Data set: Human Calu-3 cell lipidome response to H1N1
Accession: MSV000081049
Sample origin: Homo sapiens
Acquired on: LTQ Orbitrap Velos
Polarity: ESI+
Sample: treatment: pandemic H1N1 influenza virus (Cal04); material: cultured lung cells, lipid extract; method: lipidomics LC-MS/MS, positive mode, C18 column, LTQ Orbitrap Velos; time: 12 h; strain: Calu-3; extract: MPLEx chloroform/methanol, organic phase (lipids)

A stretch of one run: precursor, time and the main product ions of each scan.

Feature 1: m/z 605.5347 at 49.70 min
134.969 [9%]
136.089 [7%]
149.114 [6%]
150.173 [6%]
155.179 [5%]
161.107 [5%]
163.062 [5%]
164.139 [11%]
165.156 [13%]
166.191 [10%]
175.054 [5%]
191.089 [4%]
194.113 [4%]
209.046 [5%]
210.003 [4%]
224.152 [5%]
247.191 [36%]
248.080 [12%]
265.278 [70%]
266.200 [100%]
267.256 [37%]
280.196 [7%]
303.325 [4%]
305.235 [6%]
321.319 [17%]
322.319 [38%]
323.311 [35%]
461.374 [6%]
486.336 [5%]
517.660 [6%]
529.483 [5%]
530.383 [6%]
531.582 [53%]
547.610 [6%]
548.702 [13%]
549.625 [10%]

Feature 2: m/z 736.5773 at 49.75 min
183.970 [23%]
464.392 [6%]
465.393 [2%]
482.344 [100%]
483.338 [19%]
678.684 [3%]
719.750 [2%]

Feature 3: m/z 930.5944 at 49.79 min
286.954 [96%]
309.016 [20%]
352.368 [49%]
361.374 [14%]
455.441 [20%]
562.321 [23%]
589.103 [43%]
622.402 [12%]
625.504 [26%]
633.443 [21%]
642.797 [36%]
647.008 [24%]
653.639 [61%]
658.755 [65%]
660.296 [11%]
671.003 [18%]
674.804 [9%]
686.684 [14%]
773.645 [7%]
833.623 [40%]
842.356 [16%]
850.479 [43%]
870.463 [41%]
872.366 [100%]
882.642 [54%]
883.996 [27%]
885.561 [87%]
887.978 [36%]
895.053 [26%]
911.622 [67%]
912.611 [53%]
913.836 [74%]

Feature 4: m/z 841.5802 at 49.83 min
184.112 [35%]
186.075 [9%]
197.099 [17%]
256.321 [7%]
258.123 [100%]
309.317 [5%]
340.940 [12%]
350.364 [15%]
431.216 [23%]
481.219 [17%]
558.453 [12%]
568.549 [17%]
575.037 [24%]
584.540 [27%]
678.130 [7%]
701.218 [8%]
720.139 [22%]
740.546 [35%]
754.562 [37%]
765.467 [28%]
782.655 [64%]
786.306 [7%]
791.684 [17%]
823.735 [35%]
824.732 [32%]

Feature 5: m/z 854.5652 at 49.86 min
184.037 [60%]
184.871 [11%]
222.011 [39%]
267.229 [13%]
308.009 [8%]
383.303 [13%]
422.163 [10%]
427.235 [12%]
484.189 [19%]
486.402 [15%]
487.286 [14%]
493.579 [12%]
507.693 [8%]
568.502 [15%]
588.381 [36%]
594.521 [16%]
660.632 [13%]
674.633 [11%]
689.386 [19%]
694.338 [12%]
711.422 [10%]
727.524 [9%]
741.708 [8%]
742.421 [9%]
753.816 [100%]
757.368 [16%]
768.594 [7%]
776.996 [12%]
794.590 [22%]
795.414 [7%]
797.977 [23%]
808.940 [14%]
824.728 [10%]
835.298 [11%]
836.518 [35%]
837.823 [26%]

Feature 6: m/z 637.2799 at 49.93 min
139.062 [3%]
143.103 [4%]
256.940 [3%]
258.178 [3%]
311.091 [4%]
312.969 [3%]
317.102 [4%]
337.149 [7%]
338.165 [2%]
367.264 [2%]
369.279 [6%]
389.998 [2%]
449.240 [40%]
450.176 [20%]
462.170 [4%]
525.359 [5%]
544.639 [3%]
576.331 [4%]
579.774 [3%]
581.239 [100%]
582.193 [7%]
595.423 [6%]
601.477 [3%]

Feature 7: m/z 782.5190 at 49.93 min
102.054 [11%]
124.998 [6%]
184.071 [100%]
185.075 [16%]
186.075 [6%]
219.172 [2%]
509.466 [3%]
583.501 [3%]

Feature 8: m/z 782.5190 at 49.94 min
184.022 [100%]
185.014 [13%]
186.051 [5%]
260.188 [10%]
262.094 [5%]
265.127 [5%]
269.159 [4%]
309.206 [4%]
311.259 [4%]
346.351 [11%]
412.941 [2%]
415.296 [6%]
416.074 [2%]
467.661 [3%]
491.394 [8%]
494.580 [9%]
496.310 [10%]
509.593 [23%]
525.756 [7%]
583.495 [99%]
601.532 [31%]
663.566 [16%]
681.608 [37%]
688.556 [19%]
698.157 [3%]
700.227 [9%]
721.390 [5%]
723.624 [28%]
741.316 [8%]
763.902 [2%]
764.610 [24%]
780.492 [7%]

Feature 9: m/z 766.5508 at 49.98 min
184.044 [43%]
185.074 [5%]
185.946 [3%]
341.276 [6%]
375.288 [4%]
377.360 [7%]
385.292 [3%]
390.419 [4%]
392.382 [3%]
403.342 [7%]
463.351 [4%]
475.492 [3%]
476.516 [4%]
526.230 [4%]
577.597 [42%]
612.834 [3%]
623.480 [4%]
624.578 [3%]
625.586 [100%]
626.299 [4%]
630.764 [5%]
645.377 [3%]
653.765 [3%]
668.283 [3%]
679.323 [3%]
680.575 [3%]
707.623 [21%]
708.470 [15%]
709.528 [3%]
722.880 [3%]
723.627 [3%]
731.636 [3%]
747.693 [4%]
748.585 [38%]
749.492 [63%]
750.193 [3%]

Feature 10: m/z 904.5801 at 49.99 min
260.247 [24%]
275.312 [17%]
286.107 [22%]
299.912 [77%]
301.062 [100%]
351.283 [27%]
425.366 [22%]
470.186 [19%]
536.469 [16%]
545.050 [17%]
546.550 [21%]
567.316 [20%]
584.280 [16%]
609.426 [54%]
627.271 [39%]
639.758 [17%]
642.516 [26%]
650.563 [18%]
662.539 [30%]
664.226 [35%]
680.061 [26%]
705.624 [31%]
746.706 [31%]
760.445 [25%]
770.693 [19%]
807.696 [20%]
816.912 [18%]
827.457 [20%]
842.732 [36%]
848.541 [30%]
852.730 [28%]
859.764 [15%]
874.792 [14%]
885.814 [60%]
886.453 [42%]
887.659 [40%]

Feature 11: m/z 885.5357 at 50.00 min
265.098 [2%]
282.930 [100%]
441.267 [3%]
603.518 [50%]
621.348 [2%]
625.527 [61%]
643.582 [10%]
867.605 [2%]

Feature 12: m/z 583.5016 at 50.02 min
131.032 [5%]
161.018 [5%]
171.079 [8%]
201.035 [6%]
203.237 [12%]
243.182 [7%]
253.255 [4%]
259.200 [5%]
267.288 [5%]
269.248 [18%]
271.264 [8%]
277.142 [4%]
279.255 [100%]
280.941 [5%]
285.232 [12%]
287.167 [10%]
299.222 [5%]
305.237 [8%]
315.324 [5%]
353.276 [5%]
373.331 [7%]
379.221 [5%]
409.356 [7%]
411.714 [7%]
423.275 [9%]
425.479 [14%]
443.484 [4%]
491.522 [49%]
509.594 [41%]
510.545 [9%]
523.467 [8%]
525.331 [6%]
527.603 [5%]
529.538 [5%]
565.478 [50%]
566.437 [8%]

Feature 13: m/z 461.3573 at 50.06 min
85.102 [29%]
99.130 [10%]
112.999 [6%]
141.147 [64%]
149.036 [12%]
155.079 [85%]
286.705 [2%]
289.098 [97%]
301.743 [5%]
303.182 [100%]
303.803 [2%]
307.144 [27%]
321.135 [12%]
324.370 [3%]
332.935 [2%]
373.207 [4%]
387.321 [3%]
401.444 [3%]
404.054 [3%]
408.763 [5%]
418.240 [2%]
433.327 [3%]
435.220 [3%]
443.431 [22%]
444.163 [14%]

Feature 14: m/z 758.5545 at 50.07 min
184.004 [100%]
185.009 [21%]
186.068 [9%]
503.226 [4%]
699.551 [13%]

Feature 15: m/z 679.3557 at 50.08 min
165.162 [6%]
184.053 [100%]
184.971 [6%]
186.101 [6%]
249.136 [2%]
283.203 [4%]
309.346 [3%]
323.225 [4%]
351.225 [3%]
385.454 [3%]
423.228 [5%]
432.120 [3%]
463.299 [5%]
483.375 [3%]
507.329 [8%]
535.369 [6%]
536.578 [6%]
538.443 [4%]
551.640 [7%]
555.447 [5%]
567.514 [16%]
585.449 [4%]
591.496 [4%]
594.754 [4%]
603.556 [7%]
607.448 [3%]
619.678 [3%]
621.510 [7%]
623.449 [83%]
624.079 [5%]
634.793 [5%]
637.926 [3%]
638.618 [3%]
661.638 [7%]
662.584 [25%]

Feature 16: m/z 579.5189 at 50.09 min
121.120 [5%]
123.097 [8%]
124.132 [6%]
135.057 [8%]
137.082 [10%]
138.095 [5%]
149.091 [9%]
151.122 [9%]
152.195 [7%]
163.150 [6%]
165.123 [7%]
221.166 [5%]
237.239 [5%]
238.237 [5%]
239.196 [56%]
240.186 [46%]
247.206 [14%]
248.203 [19%]
249.228 [5%]
265.254 [86%]
266.226 [100%]
267.245 [12%]
303.307 [5%]
321.312 [35%]
322.280 [50%]
323.291 [8%]
504.535 [28%]
505.653 [7%]
522.655 [5%]

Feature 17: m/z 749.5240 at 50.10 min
184.083 [100%]
185.053 [5%]
188.137 [4%]
264.185 [4%]
339.366 [16%]
364.408 [12%]
365.267 [17%]
372.223 [4%]
386.420 [10%]
392.373 [14%]
449.252 [7%]
469.654 [5%]
493.477 [7%]
496.449 [15%]
510.386 [9%]
526.242 [4%]
534.448 [5%]
562.561 [6%]
564.662 [27%]
571.586 [7%]
577.569 [100%]
580.405 [14%]
608.682 [4%]
609.560 [7%]
651.606 [21%]
689.484 [17%]
690.411 [12%]
691.532 [21%]
694.309 [9%]
706.673 [5%]
707.686 [21%]
708.752 [6%]
731.742 [22%]
732.571 [22%]
733.182 [10%]
736.194 [10%]

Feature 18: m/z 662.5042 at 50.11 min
176.987 [7%]
183.940 [100%]
298.330 [11%]
363.251 [5%]
381.204 [5%]
392.996 [3%]
422.446 [4%]
438.475 [11%]
458.173 [4%]
486.578 [2%]
517.284 [6%]
526.327 [8%]
541.943 [3%]
549.295 [7%]
606.134 [8%]
616.607 [5%]
626.930 [7%]
644.680 [14%]
645.691 [3%]

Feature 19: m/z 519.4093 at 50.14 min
225.105 [21%]
231.764 [3%]
263.323 [11%]
277.339 [23%]
283.248 [13%]
289.251 [19%]
321.125 [13%]
329.041 [20%]
355.292 [17%]
411.329 [5%]
413.247 [9%]
427.263 [12%]
430.233 [14%]
435.477 [18%]
445.295 [15%]
459.124 [18%]
474.356 [5%]
475.415 [12%]
484.516 [27%]
485.453 [5%]
492.578 [15%]
501.378 [17%]
502.323 [17%]
504.289 [17%]
519.404 [100%]

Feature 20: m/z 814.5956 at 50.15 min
184.057 [100%]
249.214 [4%]
309.242 [3%]
378.085 [13%]
417.336 [4%]
467.362 [4%]
475.267 [4%]
514.557 [4%]
526.246 [6%]
529.479 [4%]
532.374 [7%]
560.306 [5%]
574.736 [4%]
576.491 [5%]
593.328 [9%]
596.474 [16%]
627.372 [7%]
631.443 [5%]
641.472 [16%]
642.534 [68%]
660.490 [13%]
716.828 [3%]
729.542 [10%]
739.551 [4%]
751.623 [9%]
754.577 [10%]
755.598 [11%]
758.383 [12%]
771.571 [10%]
779.628 [11%]
782.465 [4%]
796.801 [57%]
797.651 [8%]
799.441 [5%]
809.145 [5%]
814.589 [70%]

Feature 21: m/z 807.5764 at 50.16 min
184.044 [100%]
185.017 [9%]
186.083 [5%]
207.966 [11%]
221.986 [4%]
262.102 [11%]
341.309 [4%]
387.306 [4%]
394.441 [4%]
480.431 [17%]
481.381 [4%]
483.346 [5%]
535.643 [4%]
537.649 [4%]
545.658 [3%]
578.683 [5%]
590.574 [12%]
591.799 [3%]
601.707 [11%]
609.508 [16%]
621.505 [8%]
622.556 [6%]
623.664 [11%]
625.503 [4%]
649.532 [16%]
667.709 [39%]
696.936 [4%]
707.670 [10%]
710.656 [6%]
720.724 [5%]
721.496 [13%]
747.657 [10%]
748.573 [7%]
749.603 [36%]
750.870 [6%]
790.725 [34%]

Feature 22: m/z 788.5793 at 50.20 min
183.980 [78%]
210.838 [17%]
339.270 [27%]
339.927 [28%]
396.998 [13%]
415.124 [19%]
432.299 [68%]
471.479 [15%]
506.315 [31%]
511.506 [24%]
517.361 [16%]
603.625 [6%]
615.635 [19%]
616.483 [49%]
634.334 [8%]
666.870 [7%]
728.373 [9%]
732.658 [31%]
744.396 [17%]
745.793 [16%]
752.658 [8%]
756.477 [12%]
770.487 [100%]
771.867 [18%]

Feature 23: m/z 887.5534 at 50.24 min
97.010 [3%]
124.002 [3%]
124.997 [3%]
145.102 [2%]
172.114 [3%]
184.071 [82%]
185.074 [7%]
199.091 [3%]
269.223 [10%]
275.862 [3%]
283.015 [100%]
284.019 [33%]
285.020 [17%]
287.235 [11%]
341.301 [23%]
343.257 [8%]
366.730 [3%]
373.289 [3%]
420.182 [3%]
426.434 [3%]
492.133 [3%]
575.406 [4%]
605.536 [22%]
627.521 [13%]
645.070 [3%]
672.655 [3%]
703.840 [4%]
799.541 [3%]
845.876 [3%]

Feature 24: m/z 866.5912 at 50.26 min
184.045 [8%]
207.092 [12%]
258.163 [100%]
263.118 [6%]
422.390 [6%]
484.465 [8%]
500.581 [7%]
507.408 [6%]
523.112 [6%]
524.531 [7%]
542.516 [8%]
571.417 [10%]
609.723 [66%]
635.512 [7%]
641.797 [7%]
648.492 [42%]
663.665 [11%]
667.602 [10%]
680.240 [16%]
681.553 [23%]
714.481 [7%]
734.805 [9%]
745.580 [10%]
765.585 [70%]
781.678 [9%]
792.527 [29%]
794.152 [18%]
805.489 [6%]
806.329 [9%]
807.819 [12%]
808.661 [35%]
810.414 [6%]
836.579 [9%]
848.596 [26%]
849.660 [9%]
857.727 [12%]

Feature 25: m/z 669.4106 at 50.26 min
96.015 [4%]
102.982 [6%]
121.833 [4%]
190.965 [6%]
250.251 [8%]
283.261 [7%]
424.109 [5%]
443.171 [14%]
447.159 [5%]
456.229 [5%]
499.234 [100%]
520.349 [5%]
555.293 [18%]
592.205 [5%]

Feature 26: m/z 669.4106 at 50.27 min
151.032 [5%]
192.947 [7%]
205.012 [4%]
248.910 [5%]
250.184 [84%]
264.239 [35%]
268.275 [8%]
283.303 [20%]
297.308 [6%]
311.680 [8%]
370.414 [15%]
397.287 [10%]
453.454 [4%]
488.559 [90%]
489.588 [12%]
497.416 [12%]
506.668 [18%]
507.572 [33%]
511.386 [8%]
520.580 [10%]
523.613 [19%]
539.410 [15%]
545.384 [21%]
582.592 [12%]
593.589 [12%]
608.575 [8%]
610.421 [6%]
611.444 [100%]
613.393 [8%]
615.225 [11%]
624.565 [8%]
625.369 [25%]
630.935 [26%]
638.521 [6%]
651.120 [18%]
652.489 [56%]

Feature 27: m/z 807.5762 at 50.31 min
183.985 [100%]
185.079 [15%]
222.076 [2%]
370.159 [4%]
477.278 [3%]
478.769 [2%]
541.304 [3%]
566.396 [2%]
577.764 [2%]
636.476 [6%]
748.606 [7%]
764.583 [6%]
774.704 [3%]
789.515 [8%]

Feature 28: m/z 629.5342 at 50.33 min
203.205 [3%]
204.154 [3%]
269.205 [4%]
270.268 [5%]
271.194 [3%]
340.283 [2%]
341.304 [49%]
342.292 [100%]
343.291 [69%]
344.263 [2%]
347.267 [2%]

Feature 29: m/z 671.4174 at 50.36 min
243.018 [5%]
303.370 [7%]
307.985 [6%]
311.145 [6%]
321.193 [8%]
330.314 [8%]
337.140 [5%]
338.343 [6%]
405.970 [5%]
407.187 [7%]
434.520 [7%]
439.434 [7%]
483.412 [8%]
490.599 [9%]
491.684 [7%]
508.404 [10%]
519.445 [7%]
523.116 [6%]
527.950 [7%]
529.557 [5%]
554.602 [13%]
567.401 [7%]
571.453 [9%]
574.189 [7%]
591.584 [5%]
600.620 [5%]
611.693 [32%]
612.350 [66%]
613.388 [100%]
632.546 [6%]
640.353 [6%]
646.104 [13%]
652.842 [7%]
653.763 [41%]
654.630 [7%]
655.498 [6%]

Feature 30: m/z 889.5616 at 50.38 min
269.301 [3%]
342.328 [4%]
591.293 [2%]
623.398 [6%]
627.693 [17%]
628.777 [35%]
629.590 [100%]
831.779 [3%]
872.016 [7%]
872.872 [3%]

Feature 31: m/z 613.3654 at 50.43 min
443.171 [2%]
444.175 [12%]
445.179 [13%]
499.234 [5%]
500.237 [49%]
501.240 [100%]
556.299 [3%]
557.302 [16%]

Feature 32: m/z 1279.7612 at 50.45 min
287.236 [23%]
350.900 [35%]
390.236 [20%]
491.192 [59%]
540.172 [18%]
542.534 [16%]
1091.600 [16%]
1164.288 [21%]
1171.384 [61%]
1238.496 [49%]
1257.510 [24%]
1261.892 [100%]
1265.425 [17%]

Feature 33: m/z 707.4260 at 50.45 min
97.075 [43%]
184.071 [100%]
185.075 [19%]
186.075 [9%]

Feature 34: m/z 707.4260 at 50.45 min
184.020 [100%]
185.140 [16%]
186.111 [10%]
451.354 [4%]
452.373 [3%]
609.526 [6%]
613.559 [4%]
649.428 [8%]
688.414 [7%]
689.550 [25%]
690.539 [5%]
699.268 [3%]

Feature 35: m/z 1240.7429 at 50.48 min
329.218 [19%]
367.358 [8%]
490.547 [13%]
536.367 [32%]
627.583 [16%]
658.639 [4%]
687.651 [8%]
768.686 [19%]
845.465 [9%]
949.612 [71%]
980.384 [48%]
1003.235 [12%]
1077.099 [25%]
1112.407 [9%]
1131.184 [23%]
1140.918 [40%]
1183.297 [33%]
1186.745 [26%]
1197.820 [32%]
1222.248 [39%]
1223.687 [100%]

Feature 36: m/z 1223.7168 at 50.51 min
264.274 [3%]
366.129 [2%]
423.785 [3%]
444.247 [6%]
499.310 [11%]
500.310 [34%]
504.553 [8%]
516.535 [8%]
534.600 [23%]
544.423 [3%]
555.361 [16%]
556.405 [42%]
557.116 [3%]
611.470 [22%]
612.452 [100%]
613.478 [33%]
690.518 [3%]
693.447 [2%]
696.414 [3%]
798.512 [6%]
829.659 [4%]
847.474 [2%]
858.729 [27%]
893.549 [3%]
947.452 [4%]
968.773 [6%]
1020.814 [22%]
1036.460 [3%]
1073.227 [10%]
1080.933 [5%]
1152.133 [2%]
1164.831 [8%]
1177.323 [3%]
1198.433 [2%]

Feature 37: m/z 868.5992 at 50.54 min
258.863 [38%]
269.299 [27%]
283.246 [28%]
289.259 [48%]
293.233 [16%]
303.323 [24%]
317.319 [19%]
379.322 [19%]
381.137 [21%]
434.300 [58%]
584.197 [20%]
611.760 [22%]
612.463 [24%]
616.359 [41%]
624.570 [18%]
651.951 [51%]
672.701 [46%]
673.412 [100%]
674.671 [59%]
683.698 [18%]
685.448 [98%]
697.573 [76%]
702.409 [31%]
717.580 [52%]
739.991 [11%]
767.543 [54%]
768.255 [34%]
770.888 [22%]
782.000 [10%]
792.434 [47%]
807.469 [34%]
833.202 [92%]
843.365 [45%]
850.060 [74%]
850.800 [79%]
851.887 [82%]

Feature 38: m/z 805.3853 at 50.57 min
116.967 [21%]
124.999 [4%]
184.071 [100%]
185.075 [12%]
195.034 [33%]

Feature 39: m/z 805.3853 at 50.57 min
184.084 [98%]
195.083 [54%]
273.928 [34%]
340.081 [50%]
506.520 [25%]
549.183 [39%]
655.822 [99%]
663.708 [57%]
704.661 [34%]
721.236 [80%]
739.928 [28%]
786.836 [71%]
798.363 [100%]

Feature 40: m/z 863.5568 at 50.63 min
202.088 [19%]
242.897 [21%]
514.677 [24%]
562.377 [32%]
680.479 [24%]
681.523 [24%]
701.409 [44%]
808.537 [47%]
820.134 [50%]
845.732 [30%]
846.790 [87%]
847.647 [100%]
851.061 [64%]
